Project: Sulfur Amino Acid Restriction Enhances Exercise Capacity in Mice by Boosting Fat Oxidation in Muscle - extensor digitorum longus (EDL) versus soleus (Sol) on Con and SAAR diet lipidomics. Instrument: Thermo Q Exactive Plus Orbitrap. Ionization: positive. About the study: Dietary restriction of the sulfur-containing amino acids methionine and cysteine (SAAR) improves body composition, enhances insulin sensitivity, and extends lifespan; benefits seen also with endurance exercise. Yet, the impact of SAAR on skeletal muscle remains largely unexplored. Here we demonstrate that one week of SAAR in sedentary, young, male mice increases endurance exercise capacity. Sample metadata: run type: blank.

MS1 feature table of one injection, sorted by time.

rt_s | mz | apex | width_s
451 | 309.242 | 5.3e4 | 55
453 | 445.313 | 1.4e5 | 17
453 | 376.232 | 1.0e5 | 26
453 | 519.343 | 1.0e5 | 10
453 | 534.378 | 9.9e4 | 10
453 | 470.383 | 8.7e4 | 74
453 | 484.398 | 8.1e4 | 44
453 | 498.414 | 7.7e4 | 19
453 | 420.245 | 7.5e4 | 13
453 | 430.352 | 6.8e4 | 64
453 | 327.077 | 6.4e4 | 12
453 | 547.367 | 6.0e4 | 9
453 | 942.634 | 5.9e4 | 9
453 | 349.273 | 5.0e4 | 47
454 | 321.263 | 1.4e5 | 13
454 | 366.299 | 1.2e5 | 41
454 | 326.305 | 8.9e4 | 16
454 | 806.582 | 6.3e4 | 7
454 | 776.436 | 5.8e4 | 9
454 | 429.167 | 5.6e4 | 10
454 | 293.175 | 5.1e4 | 9
455 | 310.234 | 1.2e5 | 12
455 | 331.187 | 1.1e5 | 15
455 | 314.341 | 1.0e5 | 9
455 | 487.188 | 6.9e4 | 12
455 | 283.226 | 6.9e4 | 60
455 | 379.281 | 6.8e4 | 12
455 | 425.325 | 5.9e4 | 10
455 | 407.276 | 5.3e4 | 12
457 | 496.384 | 1.6e5 | 13
457 | 424.211 | 1.4e5 | 16
457 | 898.609 | 1.2e5 | 10
457 | 450.255 | 1.2e5 | 15
457 | 762.556 | 1.1e5 | 12
457 | 502.235 | 1.0e5 | 12
457 | 656.494 | 9.7e4 | 10
457 | 507.285 | 8.0e4 | 7
457 | 371.116 | 6.1e4 | 10
457 | 325.273 | 6.0e4 | 16
457 | 507.293 | 5.9e4 | 10
457 | 512.430 | 5.5e4 | 23
457 | 349.135 | 5.2e4 | 9
457 | 657.272 | 4.9e4 | 161
457 | 506.289 | 4.6e4 | 6
457 | 584.451 | 4.3e4 | 29
457 | 390.297 | 4.1e4 | 13
458 | 854.582 | 2.0e5 | 12
458 | 520.394 | 1.2e5 | 12
458 | 452.242 | 1.2e5 | 16
458 | 330.336 | 1.1e5 | 9
458 | 436.341 | 1.0e5 | 198
458 | 415.352 | 7.2e4 | 9
458 | 600.431 | 5.2e4 | 7
458 | 584.415 | 4.8e4 | 10
458 | 806.447 | 4.2e4 | 6
458 | 390.284 | 4.0e4 | 7
460 | 337.273 | 1.9e5 | 17
460 | 718.530 | 1.6e5 | 10
460 | 300.289 | 7.3e4 | 12
460 | 658.473 | 6.2e4 | 19
460 | 362.253 | 6.0e4 | 7
460 | 448.239 | 4.5e4 | 6
461 | 268.263 | 1.5e5 | 12
461 | 371.162 | 1.4e5 | 16
461 | 402.227 | 1.3e5 | 13
461 | 349.180 | 1.2e5 | 13
461 | 381.109 | 7.8e4 | 7
461 | 490.279 | 7.2e4 | 10
461 | 281.172 | 6.3e4 | 15
461 | 773.365 | 5.5e4 | 7
461 | 526.431 | 5.1e4 | 12
461 | 566.316 | 4.8e4 | 15
461 | 463.266 | 4.6e4 | 9
463 | 343.153 | 1.8e5 | 9
463 | 481.373 | 1.6e5 | 12
463 | 768.409 | 1.0e5 | 9
463 | 707.282 | 9.8e4 | 6
463 | 614.447 | 9.2e4 | 16
463 | 393.308 | 5.9e4 | 7
463 | 387.384 | 4.4e4 | 137
463 | 601.471 | 3.9e4 | 12
463 | 302.305 | 3.8e4 | 10
464 | 286.310 | 1.9e5 | 10
464 | 549.416 | 1.5e5 | 10
464 | 714.535 | 6.5e4 | 7
464 | 836.493 | 5.8e4 | 7
464 | 537.339 | 4.6e4 | 6
466 | 512.379 | 1.7e5 | 20
466 | 395.182 | 7.1e4 | 15
466 | 390.169 | 4.2e4 | 6
466 | 614.462 | 3.7e4 | 12
467 | 332.315 | 1.9e5 | 10
467 | 379.305 | 1.2e5 | 13
467 | 296.258 | 1.1e5 | 17
467 | 256.299 | 8.5e4 | 7
467 | 567.341 | 6.4e4 | 7
467 | 544.420 | 6.1e4 | 51
467 | 587.311 | 5.6e4 | 7
467 | 341.352 | 5.4e4 | 7
467 | 509.289 | 5.4e4 | 6
467 | 864.624 | 5.3e4 | 9
467 | 365.304 | 4.6e4 | 41
467 | 374.289 | 4.2e4 | 19
467 | 261.221 | 4.1e4 | 10
467 | 648.431 | 3.9e4 | 12
467 | 486.414 | 3.9e4 | 13
467 | 476.307 | 3.4e4 | 7
469 | 315.195 | 1.7e5 | 12
469 | 628.362 | 1.5e5 | 13
469 | 321.278 | 1.3e5 | 12
469 | 493.313 | 1.1e5 | 12
469 | 390.227 | 8.1e4 | 17
469 | 330.300 | 7.0e4 | 19
469 | 401.286 | 5.5e4 | 7
469 | 384.346 | 5.0e4 | 7
469 | 303.231 | 4.6e4 | 7
469 | 299.164 | 4.0e4 | 13
470 | 372.346 | 1.8e5 | 21
470 | 578.436 | 1.3e5 | 10
470 | 820.598 | 9.2e4 | 12
470 | 426.357 | 6.8e4 | 15
470 | 412.378 | 5.0e4 | 6
470 | 556.861 | 4.5e4 | 7
471 | 628.462 | 9.6e4 | 31
471 | 468.352 | 7.9e4 | 13
471 | 584.472 | 7.4e4 | 10
471 | 370.331 | 6.7e4 | 29
471 | 462.284 | 6.1e4 | 7
471 | 664.428 | 5.2e4 | 6
471 | 336.325 | 4.4e4 | 7
471 | 395.315 | 4.3e4 | 38
471 | 341.304 | 4.1e4 | 7
473 | 411.093 | 1.8e5 | 9
473 | 539.415 | 1.7e5 | 9
473 | 500.370 | 1.7e5 | 7
473 | 776.572 | 1.5e5 | 13
473 | 449.286 | 1.3e5 | 12
473 | 360.362 | 1.2e5 | 9
473 | 298.081 | 1.1e5 | 9
473 | 389.111 | 8.8e4 | 7
473 | 341.108 | 8.7e4 | 9
473 | 540.446 | 7.8e4 | 10
473 | 299.078 | 7.6e4 | 7
473 | 426.393 | 7.5e4 | 7
473 | 488.216 | 7.1e4 | 7
473 | 514.410 | 7.1e4 | 79
473 | 577.370 | 6.0e4 | 7
473 | 355.069 | 5.8e4 | 7
473 | 300.061 | 5.7e4 | 6
473 | 600.447 | 4.9e4 | 39
473 | 634.416 | 3.7e4 | 7
474 | 281.051 | 1.4e5 | 9
474 | 352.305 | 1.2e5 | 10
474 | 472.363 | 1.1e5 | 19
474 | 496.420 | 1.0e5 | 12
474 | 355.223 | 7.5e4 | 7
474 | 421.232 | 7.2e4 | 6
474 | 427.305 | 7.2e4 | 10
474 | 357.260 | 6.6e4 | 9
474 | 351.289 | 4.5e4 | 46
474 | 341.268 | 4.4e4 | 12
474 | 380.336 | 4.1e4 | 10
476 | 553.327 | 1.2e5 | 12
476 | 452.394 | 1.0e5 | 12
476 | 363.196 | 9.1e4 | 15
476 | 385.177 | 9.1e4 | 15
476 | 553.494 | 7.5e4 | 10
476 | 378.248 | 6.9e4 | 10
476 | 462.342 | 6.5e4 | 12
476 | 340.284 | 6.4e4 | 25
476 | 582.378 | 5.5e4 | 13
476 | 594.398 | 5.4e4 | 6
476 | 358.240 | 5.4e4 | 10
476 | 533.230 | 5.2e4 | 7
476 | 468.404 | 5.1e4 | 16
476 | 620.402 | 4.9e4 | 7
476 | 568.363 | 4.7e4 | 9
476 | 271.226 | 4.3e4 | 22
476 | 577.326 | 3.9e4 | 6
476 | 314.305 | 3.9e4 | 9
476 | 374.253 | 3.7e4 | 34
476 | 520.333 | 3.7e4 | 23
477 | 555.452 | 1.5e5 | 13
477 | 607.457 | 1.4e5 | 12
477 | 335.125 | 1.4e5 | 9
477 | 273.184 | 9.0e4 | 15
477 | 408.367 | 7.4e4 | 9
477 | 298.274 | 7.0e4 | 28
477 | 347.315 | 6.3e4 | 10
477 | 496.277 | 4.9e4 | 6
479 | 573.462 | 1.8e5 | 13
479 | 394.328 | 1.6e5 | 16
479 | 354.336 | 1.3e5 | 16
479 | 647.297 | 1.3e5 | 10
479 | 660.567 | 1.2e5 | 13
479 | 383.278 | 1.2e5 | 10
479 | 338.266 | 1.1e5 | 10
479 | 405.260 | 8.4e4 | 12
479 | 631.515 | 8.1e4 | 10
479 | 646.551 | 8.1e4 | 12
479 | 364.341 | 6.6e4 | 7
479 | 298.237 | 5.5e4 | 10
479 | 724.420 | 5.3e4 | 9
479 | 498.414 | 4.7e4 | 67
479 | 373.350 | 4.7e4 | 15
479 | 574.395 | 4.5e4 | 24
479 | 456.404 | 4.4e4 | 19
479 | 409.330 | 4.1e4 | 19
479 | 293.247 | 4.1e4 | 37
479 | 333.278 | 3.7e4 | 12
480 | 553.894 | 1.7e5 | 16
480 | 291.252 | 1.1e5 | 9
480 | 554.906 | 1.0e5 | 7
480 | 313.234 | 9.6e4 | 9
480 | 594.973 | 9.0e4 | 15
480 | 418.331 | 8.8e4 | 10
480 | 414.357 | 8.0e4 | 19
480 | 670.373 | 7.4e4 | 9
480 | 618.520 | 7.2e4 | 12
480 | 368.315 | 6.6e4 | 83
480 | 482.383 | 5.0e4 | 10
480 | 476.384 | 4.8e4 | 6
480 | 285.206 | 4.7e4 | 15
480 | 255.231 | 4.6e4 | 33
480 | 922.666 | 4.4e4 | 20
480 | 403.247 | 3.8e4 | 9
480 | 402.284 | 3.7e4 | 109
480 | 269.135 | 3.0e4 | 15
482 | 619.438 | 1.9e5 | 12
482 | 636.478 | 1.3e5 | 9
482 | 442.388 | 9.2e4 | 15
482 | 517.436 | 6.7e4 | 7
482 | 878.640 | 6.4e4 | 29
482 | 308.294 | 6.0e4 | 12
482 | 440.313 | 4.3e4 | 6
482 | 378.263 | 3.9e4 | 7
483 | 397.330 | 1.5e5 | 12
483 | 834.614 | 1.1e5 | 27
483 | 321.166 | 1.1e5 | 7
483 | 463.389 | 5.9e4 | 9
483 | 496.435 | 5.8e4 | 13
483 | 470.420 | 5.6e4 | 31
483 | 392.313 | 5.6e4 | 25
483 | 692.494 | 5.5e4 | 12
483 | 484.436 | 5.3e4 | 22
483 | 505.436 | 5.3e4 | 6
483 | 419.313 | 5.3e4 | 10
483 | 437.346 | 3.7e4 | 7
483 | 476.307 | 3.5e4 | 17
483 | 353.304 | 3.2e4 | 13
485 | 345.184 | 9.3e4 | 9
485 | 602.347 | 9.2e4 | 9
485 | 656.394 | 7.6e4 | 10
485 | 507.351 | 5.4e4 | 18
485 | 551.355 | 5.0e4 | 9
485 | 519.343 | 4.9e4 | 7
485 | 462.293 | 4.8e4 | 12
485 | 512.430 | 4.7e4 | 16
485 | 480.323 | 4.4e4 | 12
485 | 384.310 | 3.8e4 | 9
485 | 584.452 | 3.3e4 | 22
486 | 421.200 | 1.2e5 | 13
486 | 314.268 | 9.8e4 | 34
486 | 520.305 | 9.8e4 | 12
486 | 482.369 | 9.6e4 | 21
486 | 484.275 | 9.4e4 | 7
486 | 356.279 | 7.6e4 | 10
486 | 540.462 | 4.3e4 | 24
486 | 367.284 | 3.2e4 | 11
488 | 790.588 | 1.9e5 | 31
488 | 670.510 | 1.3e5 | 11
488 | 665.499 | 8.1e4 | 12
488 | 273.221 | 7.6e4 | 11
488 | 291.232 | 7.1e4 | 17
488 | 255.210 | 5.7e4 | 8
488 | 415.303 | 4.7e4 | 6
488 | 835.617 | 4.6e4 | 9
488 | 363.220 | 4.2e4 | 6
488 | 416.337 | 3.5e4 | 8
488 | 289.216 | 3.3e4 | 9
488 | 355.284 | 3.1e4 | 11
488 | 428.300 | 3.0e4 | 12
489 | 346.331 | 8.4e4 | 9
489 | 393.321 | 8.0e4 | 11
489 | 463.356 | 6.6e4 | 9
489 | 496.384 | 6.2e4 | 12
489 | 540.411 | 5.2e4 | 29
489 | 472.399 | 4.2e4 | 39
489 | 526.446 | 4.1e4 | 25
489 | 349.310 | 3.7e4 | 9
489 | 486.415 | 3.6e4 | 19
489 | 364.232 | 3.4e4 | 84
491 | 458.290 | 1.7e5 | 12
491 | 507.329 | 8.5e4 | 11
491 | 648.468 | 7.5e4 | 14
491 | 297.278 | 6.1e4 | 15
491 | 263.164 | 6.1e4 | 52
491 | 280.263 | 5.2e4 | 19
491 | 438.342 | 5.2e4 | 21
491 | 677.480 | 4.5e4 | 8
491 | 317.208 | 4.3e4 | 9
491 | 367.320 | 4.1e4 | 23
491 | 953.649 | 3.8e4 | 6
491 | 558.436 | 3.0e4 | 9
491 | 256.263 | 3.0e4 | 14
492 | 435.214 | 2.0e5 | 12
492 | 512.337 | 8.2e4 | 11
492 | 468.353 | 4.7e4 | 9
492 | 554.478 | 3.9e4 | 12
494 | 386.380 | 2.0e5 | 180
494 | 584.437 | 8.5e4 | 14
494 | 604.442 | 8.1e4 | 15
494 | 269.211 | 6.2e4 | 53
494 | 694.520 | 6.1e4 | 11
494 | 371.276 | 5.9e4 | 8
494 | 931.636 | 5.0e4 | 9
494 | 627.102 | 4.5e4 | 6
494 | 388.342 | 4.2e4 | 6
494 | 732.410 | 4.2e4 | 9
495 | 358.367 | 1.5e5 | 11
495 | 366.321 | 1.3e5 | 11
495 | 272.258 | 1.0e5 | 24
495 | 909.623 | 8.0e4 | 11
495 | 728.552 | 6.9e4 | 9
495 | 528.425 | 5.8e4 | 93
495 | 540.426 | 3.9e4 | 18
497 | 463.303 | 1.2e5 | 14
497 | 887.609 | 1.1e5 | 11
497 | 597.751 | 5.6e4 | 10
497 | 441.321 | 5.5e4 | 11
497 | 612.427 | 5.2e4 | 11
497 | 542.441 | 4.8e4 | 74
498 | 767.412 | 1.7e5 | 10
498 | 554.426 | 7.1e4 | 15
498 | 346.271 | 5.3e4 | 11
498 | 432.274 | 5.1e4 | 9
498 | 486.321 | 5.1e4 | 9
498 | 398.362 | 4.5e4 | 6
498 | 267.232 | 3.2e4 | 15
498 | 309.131 | 3.1e4 | 9
498 | 440.279 | 2.9e4 | 12
500 | 762.457 | 1.9e5 | 10
500 | 387.216 | 1.6e5 | 13
500 | 865.596 | 1.4e5 | 12
500 | 404.242 | 9.9e4 | 18
500 | 329.211 | 9.5e4 | 10
500 | 273.097 | 8.3e4 | 9
500 | 560.415 | 8.1e4 | 18
500 | 379.320 | 6.7e4 | 19
500 | 259.154 | 6.1e4 | 7
500 | 309.279 | 6.1e4 | 24
500 | 583.076 | 5.5e4 | 9
500 | 441.188 | 5.3e4 | 113
500 | 723.541 | 4.9e4 | 9
500 | 315.156 | 4.4e4 | 6
500 | 588.411 | 3.9e4 | 20
500 | 534.327 | 3.4e4 | 10
500 | 419.226 | 2.8e4 | 13
501 | 843.583 | 1.7e5 | 12
501 | 314.341 | 5.8e4 | 9
501 | 568.400 | 5.0e4 | 10
501 | 328.321 | 3.1e4 | 7
501 | 748.683 | 3.1e4 | 12
503 | 419.276 | 1.2e5 | 12
503 | 397.294 | 1.2e5 | 12
503 | 619.918 | 1.2e5 | 12
503 | 296.294 | 1.0e5 | 10
503 | 599.941 | 1.0e5 | 12
503 | 569.905 | 8.4e4 | 131
503 | 421.340 | 7.7e4 | 7
503 | 327.250 | 6.5e4 | 9
503 | 553.725 | 6.3e4 | 9
503 | 496.399 | 5.1e4 | 9
503 | 291.195 | 3.7e4 | 26
503 | 500.431 | 3.4e4 | 78
503 | 584.473 | 3.1e4 | 13
503 | 462.293 | 2.9e4 | 6
504 | 485.112 | 1.9e5 | 9
504 | 480.157 | 1.8e5 | 9
504 | 319.224 | 1.1e5 | 20
504 | 305.268 | 1.0e5 | 10
504 | 473.344 | 7.8e4 | 12
504 | 281.051 | 6.5e4 | 9
504 | 341.108 | 6.2e4 | 7
504 | 451.362 | 5.3e4 | 7
504 | 295.172 | 4.0e4 | 7
504 | 512.430 | 3.6e4 | 48
504 | 280.235 | 2.8e4 | 9
504 | 430.352 | 2.8e4 | 12
504 | 586.453 | 2.7e4 | 44
506 | 562.235 | 1.3e5 | 7
506 | 518.347 | 9.9e4 | 15
506 | 298.082 | 9.3e4 | 9
506 | 439.382 | 8.5e4 | 24
506 | 355.070 | 8.5e4 | 9
506 | 516.389 | 8.0e4 | 19
506 | 299.079 | 7.0e4 | 7
506 | 333.276 | 6.6e4 | 7
506 | 848.630 | 6.4e4 | 18
506 | 539.384 | 5.0e4 | 7
